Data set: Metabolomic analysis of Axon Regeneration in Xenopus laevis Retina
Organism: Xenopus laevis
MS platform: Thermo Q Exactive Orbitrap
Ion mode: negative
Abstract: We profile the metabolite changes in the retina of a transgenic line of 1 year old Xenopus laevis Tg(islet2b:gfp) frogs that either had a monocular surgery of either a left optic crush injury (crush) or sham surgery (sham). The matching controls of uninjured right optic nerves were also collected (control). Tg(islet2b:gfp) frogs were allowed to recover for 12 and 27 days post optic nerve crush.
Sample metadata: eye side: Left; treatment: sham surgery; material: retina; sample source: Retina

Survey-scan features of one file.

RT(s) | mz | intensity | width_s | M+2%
305 | 265.8512 | 4.0e5 | 6 | -
305 | 173.0844 | 3.9e5 | 7 | -
305 | 157.8618 | 3.5e5 | 5 | -
305 | 221.8522 | 3.5e5 | 5 | -
305 | 439.6846 | 2.9e5 | 9 | -
305 | 145.9304 | 2.8e5 | 6 | -
305 | 267.8482 | 2.8e5 | 7 | -
305 | 163.8966 | 2.7e5 | 5 | -
305 | 258.8191 | 2.4e5 | 9 | -
305 | 113.9251 | 2.2e5 | 7 | -
305 | 171.8299 | 2.1e5 | 8 | -
305 | 154.8679 | 2.0e5 | 8 | -
305 | 219.8451 | 1.8e5 | 7 | -
305 | 190.9207 | 1.8e5 | 7 | -
305 | 173.9255 | 1.7e5 | 7 | -
305 | 156.8649 | 1.6e5 | 6 | -
305 | 138.8891 | 1.6e5 | 5 | -
305 | 180.8918 | 1.4e5 | 7 | -
305 | 232.1090 | 1.4e5 | 12 | -
305 | 163.8461 | 1.4e5 | 5 | -
305 | 100.9322 | 1.4e5 | 8 | -
305 | 90.9835 | 1.4e5 | 9 | -
305 | 117.9180 | 1.3e5 | 12 | -
305 | 161.8491 | 1.2e5 | 5 | -
305 | 118.9231 | 1.2e5 | 10 | -
305 | 117.9353 | 1.1e5 | 12 | -
305 | 471.7097 | 1.1e5 | 9 | -
305 | 172.8419 | 1.1e5 | 4 | -
305 | 203.8440 | 1.1e5 | 5 | -
305 | 467.7158 | 1.1e5 | 10 | -
305 | 413.6503 | 1.1e5 | 5 | -
305 | 130.9280 | 1.0e5 | 6 | -
305 | 179.8412 | 7.9e4 | 7 | -
305 | 118.9258 | 7.8e4 | 13 | -
305 | 308.9902 | 6.7e4 | 6 | -
305 | 187.9261 | 6.1e4 | 8 | -
306 | 441.6816 | 3.2e5 | 9 | -
306 | 91.0178 | 3.0e5 | 7 | -
306 | 253.8269 | 2.1e5 | 9 | -
306 | 445.6756 | 8.6e4 | 7 | -
306 | 104.9527 | 7.3e4 | 9 | -
306 | 194.9054 | 7.0e4 | 21 | -
306 | 177.8972 | 5.6e4 | 7 | -
306 | 114.9887 | 3.9e4 | 8 | -
307 | 90.9866 | 2.7e5 | 5 | -
307 | 91.0257 | 2.1e5 | 8 | -
307 | 114.9329 | 1.4e5 | 9 | -
307 | 297.7333 | 1.4e5 | 6 | -
307 | 437.6876 | 1.4e5 | 12 | -
307 | 135.9015 | 7.0e4 | 5 | -
308 | 164.8387 | 8.5e4 | 15 | -
309 | 145.0497 | 2.5e5 | 9 | -
309 | 128.9319 | 9.6e4 | 37 | -
309 | 297.9592 | 5.2e4 | 5 | -
310 | 102.9556 | 1.7e5 | 18 | -
310 | 98.0235 | 7.5e4 | 24 | -
310 | 125.0233 | 5.3e4 | 15 | -
312 | 91.4908 | 8.2e4 | 30 | -
312 | 83.0241 | 4.2e4 | 8 | -
313 | 129.0547 | 3.0e5 | 23 | -
313 | 87.7166 | 7.4e4 | 14 | -
314 | 87.7183 | 8.7e4 | 20 | -
314 | 192.0509 | 6.4e4 | 25 | -
314 | 137.0905 | 5.8e4 | 8 | -
314 | 117.0546 | 5.1e4 | 16 | -
315 | 219.0967 | 4.4e5 | 17 | -
315 | 166.8325 | 3.7e5 | 7 | -
315 | 217.8653 | 3.5e5 | 5 | -
315 | 84.9499 | 3.4e5 | 7 | -
315 | 182.8961 | 3.4e5 | 6 | -
315 | 173.0844 | 3.4e5 | 7 | -
315 | 126.8800 | 3.1e5 | 7 | -
315 | 163.8387 | 3.1e5 | 7 | -
315 | 209.8334 | 2.8e5 | 7 | -
315 | 265.8512 | 2.6e5 | 4 | -
315 | 160.9535 | 2.5e5 | 7 | -
315 | 157.8623 | 2.5e5 | 5 | -
315 | 158.9778 | 2.1e5 | 7 | -
315 | 172.0834 | 1.9e5 | 4 | -
315 | 128.8771 | 1.9e5 | 7 | -
315 | 258.9161 | 1.8e5 | 8 | -
315 | 267.8482 | 1.8e5 | 4 | -
315 | 135.9699 | 1.8e5 | 5 | -
315 | 193.9262 | 1.7e5 | 19 | -
315 | 258.0467 | 1.5e5 | 7 | -
315 | 168.8356 | 1.4e5 | 4 | -
315 | 179.9022 | 1.4e5 | 14 | -
315 | 233.9307 | 1.2e5 | 6 | -
315 | 334.8638 | 1.2e5 | 5 | -
315 | 225.8973 | 1.2e5 | 5 | -
315 | 174.8643 | 1.1e5 | 8 | -
315 | 207.9309 | 1.1e5 | 12 | -
315 | 159.8593 | 9.2e4 | 6 | -
315 | 126.0298 | 6.4e4 | 9 | -
315 | 171.8705 | 4.8e4 | 4 | -
315 | 181.8993 | 3.7e4 | 7 | -
316 | 125.8981 | 2.4e5 | 6 | -
316 | 245.9474 | 1.9e5 | 8 | -
316 | 148.0065 | 1.7e5 | 6 | -
316 | 326.8304 | 1.4e5 | 6 | -
316 | 176.8168 | 1.3e5 | 4 | -
316 | 316.8016 | 1.0e5 | 8 | -
316 | 144.8932 | 7.3e4 | 8 | -
316 | 307.8563 | 6.6e4 | 8 | -
316 | 178.9036 | 6.2e4 | 7 | -
317 | 90.9867 | 3.6e5 | 4 | -
317 | 91.0144 | 2.8e5 | 12 | -
317 | 125.8993 | 2.8e5 | 6 | -
317 | 142.8958 | 2.2e5 | 7 | -
317 | 102.9476 | 2.1e5 | 8 | -
317 | 178.8149 | 1.7e5 | 6 | -
317 | 123.9454 | 1.2e5 | 7 | -
317 | 197.8894 | 1.2e5 | 4 | -
317 | 127.8963 | 1.1e5 | 4 | -
317 | 308.7698 | 8.3e4 | 5 | -
317 | 93.0090 | 8.2e4 | 14 | -
318 | 223.7985 | 4.1e5 | 5 | 65
318 | 194.9238 | 3.8e5 | 8 | -
318 | 144.9424 | 2.8e5 | 6 | -
318 | 335.8624 | 2.6e5 | 6 | -
318 | 232.7638 | 2.3e5 | 5 | -
318 | 203.9469 | 2.1e5 | 7 | -
318 | 230.7662 | 1.8e5 | 4 | -
318 | 187.9283 | 1.7e5 | 8 | -
318 | 234.7614 | 1.7e5 | 4 | -
318 | 157.8716 | 1.6e5 | 5 | -
318 | 206.9442 | 1.3e5 | 8 | -
318 | 91.0520 | 1.1e5 | 14 | -
318 | 96.9589 | 9.6e4 | 14 | -
318 | 306.7727 | 5.3e4 | 4 | -
319 | 91.0245 | 1.7e5 | 8 | -
319 | 161.0713 | 5.5e4 | 13 | -
320 | 91.0257 | 4.0e5 | 8 | -
320 | 87.7152 | 7.3e4 | 8 | -
320 | 90.9142 | 5.8e4 | 5 | -
320 | 90.9645 | 5.0e4 | 23 | -
321 | 87.0075 | 1.5e5 | 18 | -
321 | 181.0807 | 6.3e4 | 21 | -
321 | 248.8870 | 5.7e4 | 7 | -
322 | 235.0836 | 2.2e5 | 6 | -
322 | 172.0916 | 2.0e5 | 8 | -
322 | 156.0559 | 9.4e4 | 14 | -
322 | 307.9612 | 8.1e4 | 9 | -
322 | 305.9634 | 7.0e4 | 9 | -
322 | 131.0703 | 6.0e4 | 6 | -
323 | 155.8733 | 4.3e5 | 13 | -
323 | 256.0496 | 2.9e5 | 7 | -
323 | 286.0812 | 2.6e5 | 7 | -
323 | 789.4551 | 1.2e5 | 22 | -
323 | 157.8706 | 8.2e4 | 16 | -
323 | 187.0970 | 7.2e4 | 24 | -
324 | 209.8335 | 3.5e5 | 7 | -
324 | 203.7987 | 1.4e5 | 8 | -
324 | 107.0224 | 4.4e4 | 7 | -
325 | 443.6787 | 1.5e5 | 5 | -
325 | 258.8191 | 1.0e5 | 10 | -
325 | 92.9268 | 1.0e5 | 10 | -
325 | 87.7219 | 7.9e4 | 13 | -
325 | 445.6756 | 5.3e4 | 4 | -
325 | 175.0604 | 4.0e4 | 6 | -
326 | 219.8551 | 1.4e5 | 6 | -
326 | 253.8269 | 1.3e5 | 8 | -
326 | 789.4899 | 8.7e4 | 8 | -
326 | 87.7214 | 8.2e4 | 38 | -
326 | 107.9927 | 7.4e4 | 7 | -
326 | 467.7157 | 7.3e4 | 5 | -
326 | 221.8422 | 5.4e4 | 7 | -
327 | 169.8328 | 4.1e5 | 6 | -
327 | 155.8648 | 3.1e5 | 9 | -
327 | 265.8511 | 2.5e5 | 5 | -
327 | 91.0152 | 1.7e5 | 8 | -
327 | 181.8887 | 1.6e5 | 7 | -
327 | 221.8522 | 1.6e5 | 6 | -
327 | 256.8220 | 1.5e5 | 10 | -
327 | 267.8482 | 1.3e5 | 9 | -
327 | 131.9146 | 1.1e5 | 8 | -
327 | 171.8304 | 9.0e4 | 5 | -
327 | 213.8795 | 7.8e4 | 14 | -
327 | 90.5182 | 7.4e4 | 17 | -
327 | 159.8443 | 6.1e4 | 9 | -
327 | 261.8135 | 5.7e4 | 8 | -
327 | 173.9255 | 5.5e4 | 13 | -
328 | 91.0259 | 3.8e5 | 5 | -
328 | 90.9789 | 2.3e5 | 6 | -
328 | 91.0526 | 1.0e5 | 10 | -
328 | 789.4732 | 8.3e4 | 8 | -
328 | 160.9147 | 3.6e4 | 9 | -
329 | 132.9224 | 2.9e5 | 5 | -
329 | 132.8991 | 1.2e5 | 4 | -
329 | 93.0090 | 5.7e4 | 6 | -
329 | 991.5608 | 5.5e4 | 7 | -
329 | 164.9265 | 5.1e4 | 13 | -
329 | 126.9794 | 4.8e4 | 12 | -
329 | 260.8161 | 4.6e4 | 7 | -
330 | 117.9276 | 1.4e5 | 8 | -
330 | 119.0339 | 6.3e4 | 8 | -
330 | 162.8417 | 5.1e4 | 9 | -
330 | 158.0814 | 4.3e4 | 8 | -
331 | 142.9281 | 2.5e5 | 7 | -
331 | 307.9903 | 2.1e5 | 7 | -
